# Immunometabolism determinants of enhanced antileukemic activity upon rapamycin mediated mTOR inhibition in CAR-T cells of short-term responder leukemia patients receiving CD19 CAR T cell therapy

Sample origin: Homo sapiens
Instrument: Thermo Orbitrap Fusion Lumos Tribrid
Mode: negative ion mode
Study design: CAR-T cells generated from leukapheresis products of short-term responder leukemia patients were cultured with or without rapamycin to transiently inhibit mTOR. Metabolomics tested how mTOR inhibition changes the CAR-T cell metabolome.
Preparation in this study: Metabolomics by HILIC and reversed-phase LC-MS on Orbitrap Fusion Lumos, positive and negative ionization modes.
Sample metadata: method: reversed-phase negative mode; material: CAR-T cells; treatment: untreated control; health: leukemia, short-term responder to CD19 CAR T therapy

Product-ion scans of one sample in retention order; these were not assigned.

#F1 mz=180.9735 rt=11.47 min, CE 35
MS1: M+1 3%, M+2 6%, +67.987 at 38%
```
44.9978  1000
49.0036  89
66.9988  23
68.9955  189
90.9040  31
92.9196  240
92.9935  501
94.9933  35
104.9955  36
130.9924  23
132.9904  30
136.9831  73
```

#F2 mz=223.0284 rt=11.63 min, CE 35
```
62.9885  76
65.0031  72
68.9955  248
74.9905  447
92.9954  514
93.0010  490
99.0048  165
108.9904  78
116.9954  1000
119.0111  176
132.9906  72
139.0170  62
149.0092  141
154.9922  219
155.1073  834
182.9874  110
195.0996  411
223.0278  516
```

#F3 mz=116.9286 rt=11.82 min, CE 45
```
99.9254  1000
116.9281  50
```

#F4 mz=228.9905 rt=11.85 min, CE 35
```
44.9979  25
59.0135  31
68.9954  531
92.9954  435
112.9852  1000
142.9921  150
```

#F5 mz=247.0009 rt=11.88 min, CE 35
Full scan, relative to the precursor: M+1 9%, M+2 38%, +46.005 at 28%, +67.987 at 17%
```
59.0135  744
62.9885  73
68.9955  229
92.9955  1000
94.9947  633
99.0048  74
112.9853  106
113.0016  304
116.9282  124
116.9957  51
119.0110  125
138.9995  71
140.9952  69
159.0063  50
171.0839  64
176.9976  79
178.9923  136
227.0131  53
```

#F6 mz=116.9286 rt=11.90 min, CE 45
```
99.9254  1000
116.9281  56
```

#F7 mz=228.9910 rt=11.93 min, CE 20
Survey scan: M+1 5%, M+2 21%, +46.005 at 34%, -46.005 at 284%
```
59.0135  26
68.9954  89
92.9954  327
112.9853  1000
132.9915  34
142.9922  183
159.0071  27
180.9890  67
182.9883  178
208.9839  63
228.9906  39
```

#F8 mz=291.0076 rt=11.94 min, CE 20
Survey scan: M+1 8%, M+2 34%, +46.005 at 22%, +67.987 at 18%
```
86.9859  41
94.9948  53
100.9333  120
166.9922  133
186.9984  1000
202.9934  115
207.0047  350
210.9821  78
219.7762  46
230.9884  120
250.9932  90
270.9826  61
270.9998  81
291.0074  52
```

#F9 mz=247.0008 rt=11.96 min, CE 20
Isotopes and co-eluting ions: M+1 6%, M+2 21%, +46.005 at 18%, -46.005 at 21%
```
57.0343  27
59.0135  127
62.9885  66
68.9955  73
78.9588  44
92.9955  468
94.9947  787
112.9853  263
113.0017  363
116.9283  68
133.0077  56
144.9914  135
176.9977  1000
187.0012  29
198.9980  35
206.9882  35
226.9939  64
247.0000  92
```

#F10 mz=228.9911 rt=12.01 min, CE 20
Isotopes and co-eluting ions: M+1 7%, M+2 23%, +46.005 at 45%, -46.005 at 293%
```
68.9954  103
92.9954  364
112.9853  1000
132.9914  33
142.9922  172
180.9891  59
182.9883  185
208.9839  86
228.9907  30
```

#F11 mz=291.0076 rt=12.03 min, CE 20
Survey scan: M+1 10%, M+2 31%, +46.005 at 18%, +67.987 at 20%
```
59.0135  35
62.9885  35
86.9861  39
88.9013  30
92.9955  37
100.9333  66
111.9553  29
166.9922  136
186.9984  1000
207.0047  423
208.9845  39
210.9818  52
227.0115  44
230.9882  144
250.9938  48
270.9825  44
271.0001  53
291.0091  37
```

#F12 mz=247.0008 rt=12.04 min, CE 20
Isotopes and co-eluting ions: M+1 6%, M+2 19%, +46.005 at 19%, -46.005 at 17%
```
44.9978  35
59.0135  59
62.9885  62
68.9955  273
78.9587  31
92.9954  500
94.9947  623
112.9853  1000
113.0017  386
116.9282  62
130.9922  35
133.0076  57
144.9915  132
176.9977  975
206.9876  34
207.0070  43
226.9931  54
246.9998  90
```

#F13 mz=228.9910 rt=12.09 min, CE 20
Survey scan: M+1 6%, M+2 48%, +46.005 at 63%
```
68.9954  91
92.9954  293
112.9852  1000
132.9915  28
142.9922  107
180.9892  33
182.9882  188
208.9839  83
228.9903  20
```

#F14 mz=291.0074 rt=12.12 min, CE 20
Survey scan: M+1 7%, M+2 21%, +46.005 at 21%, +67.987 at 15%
```
62.9885  39
100.9333  69
112.9849  24
113.0605  27
116.9282  29
149.9479  23
166.9921  143
185.0028  27
186.9984  1000
207.0045  384
210.9818  46
217.7829  23
227.0107  37
230.9882  79
247.9343  23
250.9942  46
251.0136  33
270.9999  34
```

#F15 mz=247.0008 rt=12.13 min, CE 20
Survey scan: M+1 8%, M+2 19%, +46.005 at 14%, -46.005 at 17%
```
62.9885  29
68.9954  288
92.9954  205
94.9947  120
112.9853  1000
113.0017  195
116.9283  41
130.9921  28
133.0078  24
144.9915  30
159.0060  23
176.9977  504
178.9919  24
187.0010  23
198.9972  21
206.9870  20
226.9937  41
247.0000  56
```

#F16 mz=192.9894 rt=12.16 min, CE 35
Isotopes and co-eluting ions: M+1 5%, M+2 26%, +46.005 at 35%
```
44.9979  86
48.0108  38
66.9987  60
68.9954  79
78.9584  38
86.9496  213
87.0161  39
92.9954  54
94.9936  48
101.0790  38
102.9332  1000
104.9953  132
105.0344  43
116.9953  42
130.9392  203
132.9903  132
144.9902  61
152.9959  50
```

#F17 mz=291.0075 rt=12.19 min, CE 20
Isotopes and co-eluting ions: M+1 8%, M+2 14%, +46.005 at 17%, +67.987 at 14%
```
57.0342  22
62.9886  34
100.9333  29
166.9921  100
186.9984  1000
202.9930  39
207.0045  425
208.9840  25
210.9817  59
227.0113  47
230.9883  58
250.9935  28
270.9823  26
271.0002  32
291.0070  24
```

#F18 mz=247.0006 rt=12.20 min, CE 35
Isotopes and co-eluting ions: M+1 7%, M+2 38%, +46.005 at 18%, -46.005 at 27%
```
44.9979  41
59.0136  51
68.9954  1000
92.9954  607
94.9946  102
112.9852  445
113.0016  187
114.9997  40
116.9282  67
116.9954  49
130.9921  48
138.9997  54
140.9953  87
159.0059  74
176.9975  77
178.9921  151
198.9986  52
206.9868  56
```

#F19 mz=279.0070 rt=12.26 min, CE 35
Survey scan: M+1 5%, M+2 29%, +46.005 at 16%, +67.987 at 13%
```
62.9885  33
68.9955  927
92.9954  137
94.9946  150
96.9597  236
104.9954  111
112.9852  815
116.9957  26
120.9902  79
125.0015  84
132.9902  23
145.0078  1000
148.9851  23
170.9870  67
171.0058  25
199.0006  25
218.9866  33
238.9930  29
```

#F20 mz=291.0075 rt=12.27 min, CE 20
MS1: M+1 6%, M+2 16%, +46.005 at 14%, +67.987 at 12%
```
62.9885  35
100.9333  39
128.9964  27
166.9922  157
180.9893  30
182.9872  20
186.9984  1000
202.9937  23
207.0047  457
210.9817  52
227.0108  47
230.9878  45
250.9942  34
271.0012  30
291.0075  31
```

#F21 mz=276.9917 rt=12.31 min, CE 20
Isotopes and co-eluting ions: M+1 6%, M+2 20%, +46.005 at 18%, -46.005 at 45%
```
62.9885  24
111.0058  39
173.0219  29
192.9889  1000
193.0274  29
209.0033  33
212.9951  144
216.9912  39
236.9973  38
257.0035  37
276.9936  21
```

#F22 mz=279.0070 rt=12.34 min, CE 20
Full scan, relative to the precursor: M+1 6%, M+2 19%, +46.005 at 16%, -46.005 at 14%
```
68.9954  208
92.9955  24
94.9947  73
112.9852  1000
127.0007  23
140.9965  23
144.9914  81
145.0078  615
168.9913  50
170.9870  52
176.9976  29
209.0038  261
218.9879  29
238.9939  21
```

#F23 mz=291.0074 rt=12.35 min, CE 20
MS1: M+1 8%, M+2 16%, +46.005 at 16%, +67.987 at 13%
```
100.9332  20
166.9921  126
180.9893  34
182.9863  22
186.9984  1000
202.9934  26
207.0046  397
210.9819  26
227.0103  29
230.9884  27
250.9945  27
291.0065  25
```

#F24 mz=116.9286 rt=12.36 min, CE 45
```
99.9255  1000
116.9282  61
```

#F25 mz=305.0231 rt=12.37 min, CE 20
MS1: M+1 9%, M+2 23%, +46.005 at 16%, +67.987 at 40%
```
112.9853  200
154.9920  252
161.0016  155
174.9556  241
174.9987  134
181.0078  1000
192.9890  172
201.0141  688
204.9915  174
220.9837  452
221.0205  250
224.9978  269
240.9907  93
244.9844  130
245.0036  92
264.9900  145
265.0090  131
284.9968  88
```

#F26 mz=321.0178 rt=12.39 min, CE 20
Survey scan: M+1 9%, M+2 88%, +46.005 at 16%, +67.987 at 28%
```
94.9947  690
112.9852  469
116.9281  1000
127.0006  442
128.9963  313
169.0079  206
174.9557  425
176.9969  245
185.0024  200
197.0029  565
212.9970  222
216.9897  219
217.0087  309
232.9843  178
233.0043  190
260.9976  348
262.9937  195
280.9846  197
```

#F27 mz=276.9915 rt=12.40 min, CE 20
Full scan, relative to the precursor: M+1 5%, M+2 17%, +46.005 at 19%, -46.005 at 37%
```
62.9886  24
111.0061  35
173.0217  22
192.9890  1000
193.0282  25
212.9953  125
216.9913  30
231.0065  20
236.9977  33
257.0037  32
276.9915  34
```

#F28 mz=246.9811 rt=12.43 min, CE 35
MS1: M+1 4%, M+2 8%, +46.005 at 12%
```
68.9955  61
92.9955  71
112.9851  26
113.0017  27
116.9281  34
118.9922  106
128.9956  22
130.9921  1000
140.9952  53
178.9921  88
180.9890  25
198.9981  23
206.9868  34
```

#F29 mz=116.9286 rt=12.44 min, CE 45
```
99.9254  1000
116.9281  58
```

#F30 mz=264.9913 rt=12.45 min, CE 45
```
68.9954  389
96.9597  1000
112.9852  68
128.9954  22
130.9921  33
```
